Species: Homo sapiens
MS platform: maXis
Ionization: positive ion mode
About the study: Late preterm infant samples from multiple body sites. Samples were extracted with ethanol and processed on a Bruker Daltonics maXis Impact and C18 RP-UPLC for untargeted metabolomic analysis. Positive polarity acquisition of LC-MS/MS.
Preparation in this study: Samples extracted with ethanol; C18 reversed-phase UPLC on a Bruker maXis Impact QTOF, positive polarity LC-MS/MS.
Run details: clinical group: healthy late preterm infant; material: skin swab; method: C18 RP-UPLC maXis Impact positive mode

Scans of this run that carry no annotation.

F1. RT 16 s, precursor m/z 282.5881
tall, 50-100%: 143.020 155.018 161.030 173.029. medium, 10-50%: 97.029 127.038 131.019 174.035 175.027 183.051 185.030 192.054 203.040 221.051.

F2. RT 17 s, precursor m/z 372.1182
tall, 50-100%: 183.050 192.055. medium, 10-50%: 147.039 153.039 156.042 161.029 162.045 173.029 174.044 185.030 191.040 193.055 200.045 203.041.

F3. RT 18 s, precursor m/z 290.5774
tall, 50-100%: 191.038 200.044. medium, 10-50%: 119.017 127.040 128.023 128.985 146.023 155.029 161.028 177.006 189.009 201.007 219.017 237.029.

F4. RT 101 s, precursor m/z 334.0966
tall, 50-100%: 149.060. medium, 10-50%: 105.034. short, 0-10%: 150.064.

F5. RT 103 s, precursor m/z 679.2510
tall, 50-100%: 365.137. medium, 10-50%: 337.104 338.110 366.143.

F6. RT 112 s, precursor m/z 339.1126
tall, 50-100%: 337.106. medium, 10-50%: 105.035 163.076. short, 0-10%: 215.022.

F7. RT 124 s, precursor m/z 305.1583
tall, 50-100%: 305.158. medium, 10-50%: 137.060.

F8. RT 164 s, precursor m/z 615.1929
tall, 50-100%: 337.107. medium, 10-50%: 301.074 338.109.

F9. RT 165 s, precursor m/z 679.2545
tall, 50-100%: 365.138. medium, 10-50%: 337.106 338.108 366.141.

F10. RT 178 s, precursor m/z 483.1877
tall, 50-100%: 483.188. medium, 10-50%: 137.061. short, 0-10%: 231.056 239.125 249.067 265.089 265.142 267.159 281.135 297.092 297.116 315.120 361.145 481.194.

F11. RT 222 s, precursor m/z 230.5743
tall, 50-100%: 105.035 149.061 197.015 215.025. medium, 10-50%: 95.051 160.993 179.003. short, 0-10%: 106.040 150.064 163.030 181.039 198.017 216.028.

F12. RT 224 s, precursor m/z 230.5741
tall, 50-100%: 105.036 149.061 197.014 215.025. medium, 10-50%: 160.993 179.003. short, 0-10%: 77.041 95.051 106.038 150.065 163.029 198.019 216.026.

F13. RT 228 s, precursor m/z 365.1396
tall, 50-100%: 365.138. medium, 10-50%: 105.037 181.041 186.064 195.069 197.011 215.024 223.073 251.129 285.065 309.171 349.203 353.115 363.184.

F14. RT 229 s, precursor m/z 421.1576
tall, 50-100%: 247.088. medium, 10-50%: 149.059 229.076 421.159. short, 0-10%: 105.036 150.069 179.001 215.020 233.088 248.093 267.058 267.090 285.069 419.241.

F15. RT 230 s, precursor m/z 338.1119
tall, 50-100%: 105.039 197.016 215.027 221.080 336.191 338.114. medium, 10-50%: 137.058 163.113 195.070 223.078 247.089 285.065 295.049 319.192.

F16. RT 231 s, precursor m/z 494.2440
tall, 50-100%: 279.141 297.153. medium, 10-50%: 151.040 211.072 213.094 237.097 251.109 263.085 285.068 298.152 301.100 319.105 491.266 491.764.

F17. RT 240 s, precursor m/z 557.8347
tall, 50-100%: 133.087 177.113 259.089 277.101 337.107 555.195. medium, 10-50%: 89.062 124.085 127.077 144.078 149.061 166.091 249.151 278.098.

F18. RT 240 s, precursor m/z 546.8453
tall, 50-100%: 337.109. medium, 10-50%: 233.082 338.111. short, 0-10%: 133.087.

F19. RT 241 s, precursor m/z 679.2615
tall, 50-100%: 337.109 365.141. medium, 10-50%: 338.110 366.144. short, 0-10%: 363.182 365.198 367.149.

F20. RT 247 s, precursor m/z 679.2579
tall, 50-100%: 337.109 365.141. medium, 10-50%: 366.143. short, 0-10%: 338.114 365.199 631.218.

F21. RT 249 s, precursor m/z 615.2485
tall, 50-100%: 615.247. short, 0-10%: 115.039 133.052 283.174 301.105 303.127 335.103 337.110 338.114 391.211 613.351 613.405.

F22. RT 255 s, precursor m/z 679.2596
tall, 50-100%: 365.141. medium, 10-50%: 337.109 338.112 366.146. short, 0-10%: 365.193.

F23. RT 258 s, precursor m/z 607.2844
tall, 50-100%: 127.041 145.052. medium, 10-50%: 103.041 107.052 163.063 291.160 293.175 337.107 365.139. short, 0-10%: 146.055 247.088 271.088 289.093 349.185.

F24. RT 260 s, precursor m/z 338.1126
tall, 50-100%: 336.189. medium, 10-50%: 105.036 215.024 335.188 338.114. short, 0-10%: 95.085 336.145.

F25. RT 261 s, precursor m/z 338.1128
tall, 50-100%: 336.190. medium, 10-50%: 123.081 149.060 167.071 215.025 335.187 338.111.

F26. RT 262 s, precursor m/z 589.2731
tall, 50-100%: 107.050 127.041. medium, 10-50%: 103.041 109.028 145.052 147.085 189.130 271.085 283.173 337.108 365.140 391.199. short, 0-10%: 133.066 187.063.

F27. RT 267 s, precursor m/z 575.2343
tall, 50-100%: 337.110. medium, 10-50%: 261.113 338.113. short, 0-10%: 262.115 365.140.

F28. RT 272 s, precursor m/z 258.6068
tall, 50-100%: 105.036 215.026. medium, 10-50%: 163.079 179.004 197.016. short, 0-10%: 106.040 160.994 164.082.

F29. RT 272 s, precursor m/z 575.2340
tall, 50-100%: 337.111. medium, 10-50%: 261.114 338.113. short, 0-10%: 262.118.

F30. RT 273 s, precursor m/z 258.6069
tall, 50-100%: 105.035. medium, 10-50%: 163.078 197.015 215.026. short, 0-10%: 95.052 106.039 160.995 179.005.

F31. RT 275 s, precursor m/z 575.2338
tall, 50-100%: 337.110. medium, 10-50%: 261.113 338.113. short, 0-10%: 262.116.

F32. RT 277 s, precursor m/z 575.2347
tall, 50-100%: 261.114 337.110. medium, 10-50%: 338.114. short, 0-10%: 262.116.

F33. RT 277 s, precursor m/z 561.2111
tall, 50-100%: 323.085 341.096. medium, 10-50%: 179.005 197.014 215.027 261.114 295.089 313.100 324.090 342.101. short, 0-10%: 255.059 277.080 296.096 314.103.

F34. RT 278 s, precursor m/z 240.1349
tall, 50-100%: 105.036. medium, 10-50%: 106.039 163.078. short, 0-10%: 95.051.

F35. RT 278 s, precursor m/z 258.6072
tall, 50-100%: 105.036 197.016 215.026. medium, 10-50%: 163.078 179.005. short, 0-10%: 106.040 112.994 131.003 160.993 164.082 198.021 216.032.

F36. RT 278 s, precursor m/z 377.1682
tall, 50-100%: 215.026 258.106. medium, 10-50%: 105.036 149.062 179.006 197.015 197.088 206.089 255.058 259.109 295.091 313.101. short, 0-10%: 209.074 277.083.

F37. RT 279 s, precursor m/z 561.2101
tall, 50-100%: 313.101 323.086 341.097. medium, 10-50%: 179.005 197.015 215.027 255.054 261.116 295.090 314.105 321.172 324.090 342.101. short, 0-10%: 323.189.

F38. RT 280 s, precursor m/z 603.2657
tall, 50-100%: 365.142. medium, 10-50%: 261.114 366.144 369.201 387.212. short, 0-10%: 262.116 287.121.

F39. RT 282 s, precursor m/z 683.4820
tall, 50-100%: 353.236. medium, 10-50%: 354.238 387.213. short, 0-10%: 369.201.

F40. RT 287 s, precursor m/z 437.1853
tall, 50-100%: 435.170. medium, 10-50%: 235.137 377.163 435.246 435.280 437.183. short, 0-10%: 175.113 317.145.

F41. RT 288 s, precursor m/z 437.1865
tall, 50-100%: 435.170. medium, 10-50%: 175.115 228.133 235.138 377.161 435.244 435.281 437.184. short, 0-10%: 125.098 189.119 190.121 227.133 245.138 246.144.

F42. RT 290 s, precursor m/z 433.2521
tall, 50-100%: 125.097 189.116 227.131 245.142. medium, 10-50%: 97.103 107.088 149.061 171.105 228.136 235.134 246.146 397.226 415.236 431.251.

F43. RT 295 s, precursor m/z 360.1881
tall, 50-100%: 163.079. medium, 10-50%: 105.036 164.082. short, 0-10%: 133.104 177.094 215.025.

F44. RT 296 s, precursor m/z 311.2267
tall, 50-100%: 149.063. medium, 10-50%: 105.035 149.098 293.214. short, 0-10%: 93.072 95.052 95.091 105.072 123.081 135.083 197.018 215.029 235.089 309.171.

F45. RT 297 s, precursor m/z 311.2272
tall, 50-100%: 149.062. medium, 10-50%: 105.036 235.091. short, 0-10%: 81.073 107.087 119.089 121.107 131.089 137.100 151.117 165.099 197.018 215.027 293.222.

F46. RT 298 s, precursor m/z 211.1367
tall, 50-100%: 105.037. medium, 10-50%: 95.052 106.039 149.063. short, 0-10%: 77.044 79.057 81.034 91.055 105.010 105.070 119.087 129.072.

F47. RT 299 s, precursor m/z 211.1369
tall, 50-100%: 105.036. medium, 10-50%: 95.051 119.087 149.063. short, 0-10%: 77.044 79.056 91.058 93.072 105.073 106.040.

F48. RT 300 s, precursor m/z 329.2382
tall, 50-100%: 149.063. medium, 10-50%: 105.036 293.216. short, 0-10%: 97.104 109.104 139.114 151.115 157.125 193.126 211.135.

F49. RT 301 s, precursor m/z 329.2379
tall, 50-100%: 149.063. medium, 10-50%: 105.037 293.215. short, 0-10%: 119.088 139.116 157.123 193.127 211.137.

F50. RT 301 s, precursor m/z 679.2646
tall, 50-100%: 365.142. medium, 10-50%: 337.110 338.115 351.222 366.148. short, 0-10%: 353.234 367.151.

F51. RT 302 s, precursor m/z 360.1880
tall, 50-100%: 105.035 163.078. medium, 10-50%: 149.062. short, 0-10%: 133.107 144.090 145.105 164.080.

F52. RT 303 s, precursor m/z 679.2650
tall, 50-100%: 365.143. medium, 10-50%: 337.111 351.222 366.145. short, 0-10%: 338.113 353.236.

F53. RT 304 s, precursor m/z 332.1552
tall, 50-100%: 149.063. medium, 10-50%: 105.036 150.065.

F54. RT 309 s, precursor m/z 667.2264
tall, 50-100%: 337.112 353.106. medium, 10-50%: 338.116 354.109.

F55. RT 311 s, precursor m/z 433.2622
tall, 50-100%: 431.250 433.267. medium, 10-50%: 105.036 107.088 125.097 227.129 229.141 335.181 399.250 417.262.

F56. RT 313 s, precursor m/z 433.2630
tall, 50-100%: 431.266 433.266. medium, 10-50%: 125.093 149.056 151.114 171.109 215.025 227.136 245.143 319.191 335.190 399.251 417.272 431.222.

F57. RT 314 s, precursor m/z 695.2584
tall, 50-100%: 353.105 365.144. medium, 10-50%: 354.107 366.148. short, 0-10%: 337.114 365.206 367.121 367.153 379.212 381.129 693.405 693.447.

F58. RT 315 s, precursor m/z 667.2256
tall, 50-100%: 337.111 353.107. medium, 10-50%: 227.147 338.114 354.108 609.265. short, 0-10%: 169.104 287.171 335.222 489.219 549.239 610.270 622.035.

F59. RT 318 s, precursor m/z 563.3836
tall, 50-100%: 563.386. medium, 10-50%: 561.350. short, 0-10%: 171.108 227.132 261.115 337.107 338.116 353.108 365.140 373.188 409.165 447.277 448.284 560.350.

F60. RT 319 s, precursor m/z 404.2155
tall, 50-100%: 105.073 121.068. medium, 10-50%: 93.072 111.046 122.070 129.060. short, 0-10%: 103.055 106.077 119.053 147.065 149.060 163.075.
